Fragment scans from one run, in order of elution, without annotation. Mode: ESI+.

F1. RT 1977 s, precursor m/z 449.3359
> 123.1024   77
> 375.3824   70
> 389.3737   63
> 391.3257   249
> 393.2574   86
> 403.4241   81
> 413.3694   91
> 421.5077   48
> 431.3634   1000
> 432.3434   68

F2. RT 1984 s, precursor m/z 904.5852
> 133.0853   298
> 177.1126   86
> 184.0725   107
> 227.1998   863
> 228.2020   67
> 255.2309   1000
> 256.2353   73
> 270.3133   161
> 283.2622   603
> 286.9899   79

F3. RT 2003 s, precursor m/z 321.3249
> 125.1376   83
> 167.2086   83
> 177.2169   97
> 191.0743   86
> 195.2413   96
> 219.2499   98
> 225.1356   98
> 265.3322   113
> 303.2947   1000
> 304.3307   93

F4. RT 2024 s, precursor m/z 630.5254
> 342.4045   38
> 475.4257   74
> 476.4112   116
> 517.4623   39
> 518.4222   1000
> 519.4097   207
> 613.4568   44

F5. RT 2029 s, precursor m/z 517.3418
> 331.1445   64
> 347.1756   36
> 387.2068   620
> 405.2178   309
> 443.2693   724
> 461.2799   1000
> 474.3024   51
> 499.3313   96
> 499.4509   49
> 517.3423   794

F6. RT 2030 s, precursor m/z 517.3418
> 387.2118   33
> 405.2846   48
> 443.2447   115
> 459.3756   33
> 461.2265   1000
> 499.3475   143

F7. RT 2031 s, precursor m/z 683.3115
> 227.2216   116
> 255.2429   141
> 665.7727   182
> 666.3952   1000

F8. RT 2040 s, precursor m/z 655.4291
> 299.3088   67
> 529.4137   109
> 543.2626   104
> 581.4005   70
> 597.5036   132
> 599.3154   146
> 619.6317   78
> 637.4938   318
> 638.2643   1000
> 647.0349   112

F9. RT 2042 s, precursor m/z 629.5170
> 363.2728   18
> 431.3350   208
> 461.3326   29
> 475.3978   71
> 487.3972   29
> 517.3953   409
> 543.4593   87
> 614.4962   20
> 629.5203   1000

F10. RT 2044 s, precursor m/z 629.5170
> 341.2970   49
> 364.2313   30
> 431.3483   174
> 461.2982   44
> 475.4045   42
> 487.4233   71
> 517.3873   1000
> 518.3793   121
> 543.4833   138
> 612.4536   32

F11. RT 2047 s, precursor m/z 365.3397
> 95.0850   583
> 97.1005   375
> 109.1007   965
> 113.0592   763
> 123.1164   1000
> 137.0956   353
> 137.1320   638
> 151.1475   536
> 155.1063   407
> 365.3431   741

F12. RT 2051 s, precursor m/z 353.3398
> 97.1006   240
> 109.1007   500
> 111.1163   260
> 123.1165   301
> 125.0957   174
> 149.1320   384
> 151.1477   221
> 191.1791   193
> 335.3300   185
> 353.3368   1000

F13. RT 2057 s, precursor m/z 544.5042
> 405.3775   456
> 406.3406   82
> 431.4923   87
> 432.3655   1000
> 433.3477   196
> 488.3496   159
> 489.3250   113
> 501.5098   53
> 526.4331   85
> 527.3729   92

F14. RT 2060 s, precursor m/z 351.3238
> 95.0849   654
> 97.1005   393
> 109.1006   810
> 123.1163   895
> 137.1320   1000
> 151.1476   460
> 165.1268   390
> 183.1373   748
> 333.3138   698
> 351.3215   756

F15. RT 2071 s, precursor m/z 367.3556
> 95.0850   133
> 97.1006   140
> 109.1007   200
> 111.1163   125
> 123.1165   197
> 137.1322   108
> 149.1320   93
> 151.1476   93
> 349.3455   124
> 367.3527   1000

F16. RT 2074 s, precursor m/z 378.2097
> 95.0850   958
> 109.0997   695
> 111.0821   748
> 123.1164   1000
> 142.0991   674
> 303.2584   741
> 322.8685   593
> 334.7182   719
> 360.3278   861

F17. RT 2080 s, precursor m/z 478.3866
> 300.3484   505
> 391.4065   75
> 404.7740   38
> 422.4244   36
> 423.3549   42
> 433.4527   44
> 442.4220   46
> 443.4009   44
> 460.4783   768
> 461.3936   1000

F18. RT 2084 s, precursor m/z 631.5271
> 431.3342   21
> 432.3380   48
> 433.3409   30
> 475.3973   23
> 476.4026   61
> 477.4051   29
> 518.4001   136
> 519.4023   130
> 545.4673   24
> 631.5288   1000

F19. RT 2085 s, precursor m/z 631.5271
> 431.3642   55
> 432.4046   146
> 433.4050   79
> 476.4695   75
> 488.4517   49
> 517.5109   177
> 518.5196   1000
> 519.4580   798
> 544.5454   103
> 545.6161   96

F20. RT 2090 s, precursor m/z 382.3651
> 116.1424   76
> 267.2704   94
> 282.3444   60
> 284.2868   89
> 324.3375   93
> 340.3895   68
> 354.4063   1000
> 355.3599   36
> 364.3685   982
> 365.3583   96

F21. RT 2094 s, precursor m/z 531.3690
> 419.1356   69
> 457.2438   40
> 471.3998   34
> 473.4134   62
> 475.2519   1000
> 486.3805   117
> 489.3137   54
> 513.3494   497
> 514.4842   32

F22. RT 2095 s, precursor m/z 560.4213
> 473.4315   510
> 476.3196   219
> 502.4175   88
> 504.2019   420
> 514.4634   178
> 515.3358   694
> 525.4042   103
> 528.5314   135
> 542.4640   1000
> 543.4338   851

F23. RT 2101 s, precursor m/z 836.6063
> 227.1606   1000
> 255.1993   72
> 487.2382   32
> 651.5809   433
> 818.7363   53
> 819.6277   240

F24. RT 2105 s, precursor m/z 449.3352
> 109.0708   69
> 123.0521   130
> 323.3363   58
> 371.2375   84
> 389.3246   84
> 391.3707   59
> 393.3035   54
> 413.4481   133
> 431.3855   1000
> 432.3062   86

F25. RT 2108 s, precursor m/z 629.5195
> 363.2735   18
> 431.3353   207
> 461.3333   27
> 475.3979   73
> 487.3979   29
> 517.3956   415
> 543.4597   83
> 614.4978   20
> 629.5209   1000

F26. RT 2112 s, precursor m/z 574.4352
> 227.1964   159
> 461.4106   131
> 462.4192   138
> 473.4378   196
> 511.4223   152
> 518.4678   147
> 529.3043   1000
> 538.9012   162
> 556.6731   718
> 557.5270   216

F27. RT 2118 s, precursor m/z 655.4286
> 470.4033   110
> 541.5542   130
> 543.4823   1000
> 597.1624   141
> 597.7658   149
> 599.2811   382
> 619.6050   150
> 624.5768   133
> 637.6783   624
> 638.4402   632

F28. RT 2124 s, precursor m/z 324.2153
> 226.2274   48
> 240.2944   76
> 268.2722   101
> 279.1562   1000
> 306.2602   107

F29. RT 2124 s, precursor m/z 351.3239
> 95.0849   653
> 97.1006   444
> 109.1007   979
> 123.1163   907
> 137.1320   1000
> 151.1476   517
> 179.1789   376
> 183.1373   667
> 333.3140   601
> 351.3218   678

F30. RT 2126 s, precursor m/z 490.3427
> 151.1913   57
> 205.2345   33
> 329.2410   89
> 360.4359   33
> 378.4491   130
> 434.3731   56
> 454.3690   36
> 455.3013   164
> 471.7241   44
> 473.4301   1000

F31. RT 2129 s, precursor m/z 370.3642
> 123.1044   34
> 296.3121   39
> 310.3368   42
> 314.2406   76
> 323.3208   58
> 334.3606   104
> 335.3747   121
> 340.3972   41
> 352.3298   1000
> 353.3452   135

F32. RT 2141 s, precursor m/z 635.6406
> 205.9404   40
> 246.1048   44
> 341.0434   40
> 373.0484   38
> 378.7302   35
> 387.8380   31
> 435.3534   41
> 523.2597   860
> 556.5541   35
> 579.3219   1000

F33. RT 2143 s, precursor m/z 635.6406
> 255.2373   61
> 338.3861   1000
> 523.2731   71
> 524.3573   31
> 579.3879   841
> 580.4145   260
> 617.5276   73
> 618.6322   146

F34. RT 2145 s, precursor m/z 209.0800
> 139.1672   75
> 149.0433   837
> 153.1167   32
> 167.0317   528
> 181.1096   34
> 182.1725   97
> 191.0542   1000

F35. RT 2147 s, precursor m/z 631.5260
> 431.3353   22
> 432.3382   67
> 433.3406   48
> 476.4013   53
> 477.4041   32
> 518.3989   135
> 519.4016   151
> 544.4615   24
> 545.4661   32
> 631.5278   1000

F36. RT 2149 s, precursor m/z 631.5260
> 431.3934   69
> 432.3813   168
> 433.3593   84
> 476.4510   49
> 488.4456   55
> 517.4496   195
> 518.4666   1000
> 519.4073   693
> 544.5179   113
> 545.4960   109

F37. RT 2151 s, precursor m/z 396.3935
> 270.2431   124
> 298.3132   83
> 323.3878   165
> 327.2710   133
> 337.3870   99
> 354.4335   384
> 360.4283   174
> 378.3600   1000
> 379.3446   205
> 396.3990   809

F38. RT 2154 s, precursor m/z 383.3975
> 271.3415   61
> 323.3685   152
> 324.3482   213
> 327.2206   160
> 338.3717   92
> 341.3981   64
> 354.4062   66
> 355.4091   1000
> 365.3483   682
> 366.3813   57

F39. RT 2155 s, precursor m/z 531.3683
> 419.1934   88
> 457.2460   86
> 473.4186   92
> 474.3438   86
> 475.2604   694
> 486.1189   320
> 489.2835   58
> 512.5842   120
> 513.4003   1000
> 514.0471   104

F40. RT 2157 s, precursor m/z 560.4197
> 473.3766   1000
> 476.4191   141
> 502.3958   163
> 504.3788   312
> 514.4326   163
> 515.3344   452
> 525.3595   179
> 541.4386   167
> 542.4890   739
> 543.3851   734

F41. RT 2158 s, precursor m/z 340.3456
> 242.2654   35
> 256.2621   32
> 270.2794   43
> 303.3462   31
> 305.3440   453
> 323.3171   1000

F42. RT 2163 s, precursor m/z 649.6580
> 312.3367   1000
> 338.3349   314
> 340.2243   40
> 589.6123   66
> 593.4213   67
> 631.5992   80
> 632.4846   36

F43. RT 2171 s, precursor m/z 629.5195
> 363.2733   21
> 431.3353   224
> 461.3332   29
> 475.3982   76
> 487.3978   29
> 517.3958   425
> 543.4598   84
> 614.4982   20
> 629.5209   1000

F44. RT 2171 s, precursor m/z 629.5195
> 364.3412   35
> 431.3438   188
> 461.3801   51
> 487.4284   68
> 517.4277   1000
> 543.5029   158

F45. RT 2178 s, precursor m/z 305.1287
> 249.0323   1000
> 249.9844   40
> 287.2476   50

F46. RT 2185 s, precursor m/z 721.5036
> 184.1058   151
> 363.1643   114
> 591.4529   126
> 606.6777   198
> 661.4207   275
> 663.6129   429
> 665.4290   225
> 703.5088   507
> 704.5676   309
> 721.4949   1000

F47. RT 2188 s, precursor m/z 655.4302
> 371.3295   181
> 529.4511   191
> 543.5469   354
> 567.4888   163
> 596.6738   178
> 599.3124   666
> 620.6247   181
> 635.7015   153
> 637.5422   1000
> 638.5448   411

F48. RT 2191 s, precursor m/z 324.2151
> 111.0978   35
> 268.2032   60
> 279.1018   1000
> 306.1913   125
> 307.2163   63

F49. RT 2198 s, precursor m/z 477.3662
> 109.1395   65
> 151.1850   115
> 165.2153   46
> 193.1870   50
> 300.3289   75
> 335.3797   46
> 420.3269   62
> 421.3044   168
> 459.4855   1000
> 460.4407   116

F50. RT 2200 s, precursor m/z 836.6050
> 227.1541   1000
> 487.2955   53
> 651.5562   249
> 818.4943   35
> 819.5710   221

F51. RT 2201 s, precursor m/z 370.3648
> 95.0851   56
> 310.3462   77
> 314.1871   184
> 314.3409   448
> 324.3251   540
> 325.3285   361
> 328.3551   53
> 340.3564   154
> 352.3566   1000
> 370.3610   743

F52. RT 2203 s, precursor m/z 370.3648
> 123.1101   31
> 296.3564   80
> 314.2860   309
> 324.3015   42
> 325.3192   53
> 334.3293   44
> 335.4063   164
> 342.3947   42
> 352.3593   1000
> 353.3083   192

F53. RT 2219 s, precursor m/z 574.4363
> 227.1803   925
> 255.2298   1000
> 256.2817   424
> 399.3369   199
> 427.4267   177
> 518.5560   320
> 529.3770   658
> 556.4589   847
> 557.4347   422
> 565.5134   482

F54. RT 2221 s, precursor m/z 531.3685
> 403.1864   106
> 419.4252   104
> 471.4988   179
> 473.4545   170
> 474.6551   107
> 475.4507   837
> 485.6591   137
> 486.4647   303
> 513.4530   1000
> 514.4770   163

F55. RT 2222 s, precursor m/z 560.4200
> 473.4287   1000
> 476.3210   234
> 499.3598   123
> 502.5473   135
> 504.3850   117
> 515.4899   268
> 525.4385   142
> 541.6028   205
> 542.5496   827
> 543.4852   416

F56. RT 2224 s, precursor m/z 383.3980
> 253.2365   68
> 271.1980   62
> 323.3479   144
> 324.3391   165
> 327.2329   163
> 338.4050   113
> 347.3417   75
> 355.4058   550
> 365.3327   1000
> 366.3335   314

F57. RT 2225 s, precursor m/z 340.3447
> 255.3185   34
> 284.3165   37
> 303.3346   43
> 305.3318   490
> 322.3750   122
> 323.3654   1000

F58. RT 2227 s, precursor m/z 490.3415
> 109.1018   33
> 321.1233   118
> 322.1282   116
> 326.2365   36
> 377.1865   421
> 378.1892   1000
> 433.2522   54
> 434.2510   338

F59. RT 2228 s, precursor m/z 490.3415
> 377.2247   38
> 378.2100   67
> 433.3904   178
> 434.2794   1000
> 472.4440   130
> 473.3548   101

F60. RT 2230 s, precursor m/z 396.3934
> 123.0674   68
> 151.1653   62
> 298.2492   113
> 309.3318   60
> 338.3762   75
> 341.2777   92
> 354.3910   257
> 360.3885   158
> 378.3550   1000
> 379.3398   236

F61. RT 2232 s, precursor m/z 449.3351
> 151.1494   57
> 291.2520   38
> 371.2332   59
> 375.4164   39
> 389.4019   70
> 391.4422   81
> 393.1108   69
> 413.3946   95
> 431.4284   1000
> 432.3487   65

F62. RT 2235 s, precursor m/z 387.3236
> 173.0799   86
> 201.1161   1000
> 219.0882   86
> 261.2441   39
> 331.1407   84
> 369.3307   235
> 370.3234   515

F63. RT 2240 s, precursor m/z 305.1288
> 249.0220   1000
> 287.2943   40

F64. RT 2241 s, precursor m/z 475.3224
> 109.1006   47
> 123.1166   45
> 151.1476   31
> 306.1331   40
> 361.1917   136
> 362.1946   666
> 363.1975   1000
> 418.2567   314
> 419.2601   953
> 475.3231   322

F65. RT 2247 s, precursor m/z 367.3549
> 111.1426   115
> 123.1554   93
> 125.1395   87
> 149.1023   100
> 191.1936   125
> 283.3073   101
> 311.3602   135
> 331.3793   291
> 349.3594   1000
> 350.4330   281

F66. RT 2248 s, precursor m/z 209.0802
> 123.1254   38
> 139.0247   45
> 149.0417   799
> 167.0192   462
> 181.2234   37
> 191.0027   1000

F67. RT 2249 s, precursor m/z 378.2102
> 97.1337   190
> 99.0892   166
> 168.0628   139
> 266.2436   127
> 268.2095   127
> 315.1204   169
> 318.3666   265
> 322.2715   1000
> 360.3217   987
> 361.3067   612

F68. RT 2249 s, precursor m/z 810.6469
> 120.9655   125
> 184.0726   1000
> 207.9973   977
> 227.1994   48
> 312.3266   108
> 339.2907   60
> 493.5611   41
> 603.5307   291
> 625.5164   213
> 789.7276   41

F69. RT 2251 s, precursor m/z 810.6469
> 184.1331   40
> 208.0083   58
> 417.2986   101
> 473.3326   1000
> 499.3743   47
> 603.6825   46
> 625.5667   281
> 723.6250   36
> 792.7674   80
> 793.6716   34

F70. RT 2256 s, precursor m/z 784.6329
> 120.9657   95
> 184.0728   1000
> 207.9974   462
> 305.1256   38
> 312.3262   44
> 361.1915   671
> 417.2538   510
> 473.3152   107
> 577.5159   168
> 599.4987   80

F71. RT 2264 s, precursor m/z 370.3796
> 284.3315   46
> 310.3118   45
> 310.3446   78
> 314.1864   211
> 314.3405   57
> 324.3236   114
> 325.3286   254
> 328.3548   39
> 340.3557   105
> 352.3563   1000

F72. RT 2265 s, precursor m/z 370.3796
> 296.3224   69
> 310.3230   38
> 314.3100   109
> 315.2307   33
> 335.2953   55
> 342.3986   99
> 352.3682   1000
> 353.3078   146
> 355.0591   63

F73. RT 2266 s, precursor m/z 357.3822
> 156.1743   386
> 157.1772   343
> 184.2058   917
> 185.2085   481
> 212.2370   942
> 213.2399   802
> 301.3292   1000
> 327.3433   426
> 339.3477   354
> 339.3786   605

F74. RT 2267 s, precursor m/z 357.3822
> 123.1128   71
> 188.7923   61
> 199.2335   65
> 231.2703   122
> 265.2481   60
> 268.0715   59
> 297.1113   116
> 300.7391   125
> 312.3427   1000
> 339.3243   811

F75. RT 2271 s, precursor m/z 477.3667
> 123.0929   53
> 137.1442   40
> 300.3055   81
> 420.3495   68
> 421.2959   231
> 431.4154   48
> 441.4466   94
> 458.5110   39
> 459.4488   1000
> 460.3338   152

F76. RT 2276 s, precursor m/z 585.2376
> 211.1610   241
> 340.0005   139
> 475.3370   44
> 529.3594   55
> 567.5061   253
> 568.2358   1000

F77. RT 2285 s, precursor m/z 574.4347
> 283.2461   212
> 473.4039   246
> 516.5912   268
> 517.6564   199
> 518.4443   301
> 529.3616   480
> 555.5156   231
> 556.5421   1000
> 557.4500   683
> 565.2714   293

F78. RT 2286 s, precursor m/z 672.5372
> 363.2691   36
> 475.3878   341
> 476.3802   60
> 501.4263   55
> 560.4064   1000
> 561.4169   83
> 612.5187   156
> 613.4674   79
> 654.6206   38
> 655.4952   54

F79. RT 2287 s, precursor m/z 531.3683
> 227.2819   155
> 325.2493   68
> 347.2550   65
> 377.3338   76
> 393.4482   75
> 459.3876   207
> 475.2487   1000
> 486.4715   129
> 513.6221   536
> 523.0991   85

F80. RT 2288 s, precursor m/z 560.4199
> 473.2982   1000
> 476.3996   93
> 500.4709   102
> 502.5425   89
> 504.3849   146
> 515.3705   213
> 517.4833   73
> 541.6534   83
> 542.4724   667
> 543.5341   381

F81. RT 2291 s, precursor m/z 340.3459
> 256.3032   33
> 284.2502   35
> 303.3171   34
> 305.3261   455
> 322.3984   99
> 323.3463   1000
> 340.3428   628

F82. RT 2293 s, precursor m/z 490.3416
> 192.0194   55
> 215.0866   55
> 292.9131   63
> 304.8105   57
> 321.1210   62
> 322.1278   134
> 377.1867   349
> 378.1897   1000
> 434.2528   284
> 436.7173   64

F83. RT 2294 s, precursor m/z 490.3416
> 377.2212   44
> 378.2440   82
> 433.3749   184
> 434.2973   1000
> 454.5371   31
> 472.4246   216
> 473.3625   95

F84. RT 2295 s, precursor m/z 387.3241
> 173.1074   98
> 201.1304   1000
> 219.1670   94
> 331.2146   110
> 352.2490   45
> 369.3563   104
> 370.3195   234

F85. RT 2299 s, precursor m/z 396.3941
> 298.3180   82
> 323.3549   420
> 337.3779   109
> 350.2937   126
> 354.3809   249
> 360.4305   106
> 368.3599   189
> 378.3662   1000
> 379.3539   164
> 396.3905   1000

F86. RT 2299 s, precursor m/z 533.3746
> 109.1010   364
> 123.1156   325
> 196.1680   478
> 361.1909   257
> 417.2533   261
> 418.2579   891
> 459.4188   457
> 473.4326   747
> 474.3207   1000
> 515.4404   415

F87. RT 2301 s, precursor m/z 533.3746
> 431.4802   59
> 459.4190   109
> 473.5121   1000
> 474.3678   602
> 477.4863   100
> 487.4685   55
> 497.6035   55
> 514.6790   55
> 515.5511   778
> 516.4152   82

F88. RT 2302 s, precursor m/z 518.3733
> 361.1917   622
> 417.2543   1000
> 473.3163   495

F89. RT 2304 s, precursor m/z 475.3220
> 305.1291   35
> 306.1320   119
> 307.1349   108
> 361.1908   118
> 362.1949   646
> 363.1976   1000
> 418.2578   107
> 419.2604   342
> 475.3224   48

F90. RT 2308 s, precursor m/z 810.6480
> 120.9657   147
> 184.0728   956
> 207.9975   1000
> 265.2515   67
> 312.3250   214
> 338.3453   60
> 361.1897   38
> 443.2706   38
> 603.5312   236
> 625.5142   204

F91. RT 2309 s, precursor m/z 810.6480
> 208.0193   55
> 312.3698   51
> 417.2381   102
> 473.2744   1000
> 499.2792   251
> 603.6249   48
> 625.5048   238
> 712.6544   37
> 723.5605   59
> 792.5858   44

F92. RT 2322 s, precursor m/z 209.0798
> 149.0072   1000
> 151.1118   37
> 153.1682   50
> 167.0463   537
> 182.1978   105
> 191.0613   998

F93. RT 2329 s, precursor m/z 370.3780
> 284.3303   94
> 310.3095   79
> 314.1864   250
> 324.3242   61
> 325.3278   162
> 326.3406   37
> 340.3569   50
> 342.3719   92
> 352.3562   1000

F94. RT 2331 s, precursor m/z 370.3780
> 310.3707   79
> 314.1485   190
> 325.3951   55
> 326.3676   34
> 352.3589   1000
> 353.3390   176
> 355.1219   60

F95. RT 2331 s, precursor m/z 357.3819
> 157.1774   22
> 184.2060   36
> 232.1692   76
> 240.2679   23
> 285.3359   33
> 301.3270   69
> 311.3501   34
> 327.3455   33
> 339.3443   197
> 357.3857   1000

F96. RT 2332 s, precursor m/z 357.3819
> 231.1308   61
> 232.2005   122
> 247.2505   96
> 269.2246   52
> 283.2983   75
> 301.3384   335
> 302.2225   112
> 313.1225   80
> 339.3302   1000
> 340.3955   243

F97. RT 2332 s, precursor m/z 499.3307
> 387.2069   174
> 443.2696   1000
> 499.3316   159

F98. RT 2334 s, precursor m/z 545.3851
> 433.3963   88
> 471.3846   54
> 487.3578   66
> 488.3842   145
> 489.3586   811
> 499.3961   122
> 500.3909   1000
> 526.8126   53
> 527.5056   434
> 528.4957   77

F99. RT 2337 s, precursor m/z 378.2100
> 99.0117   123
> 115.0458   155
> 123.1563   134
> 248.1941   160
> 308.3236   114
> 320.3596   110
> 321.2945   274
> 322.1873   1000
> 360.3670   972
> 361.2456   218

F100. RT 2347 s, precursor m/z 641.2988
> 267.3279   391
> 340.1569   288
> 487.5790   74
> 525.5689   107
> 550.6157   90
> 581.4595   151
> 623.0356   100
> 623.8088   1000
> 624.5433   802
> 632.7473   220

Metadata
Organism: Homo sapiens
Acquired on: LTQ Orbitrap Velos
Time: 24 h
Material: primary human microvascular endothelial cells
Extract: MPLEx chloroform phase (lipids)
Method: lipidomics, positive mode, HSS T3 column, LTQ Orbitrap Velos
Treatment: icMERS-CoV infection
Project: Primary human microvascular endothelial cells lipidome response to an icMERS (GNPS)
Keywords: omics, lipidomics, MERS-CoV
MassIVE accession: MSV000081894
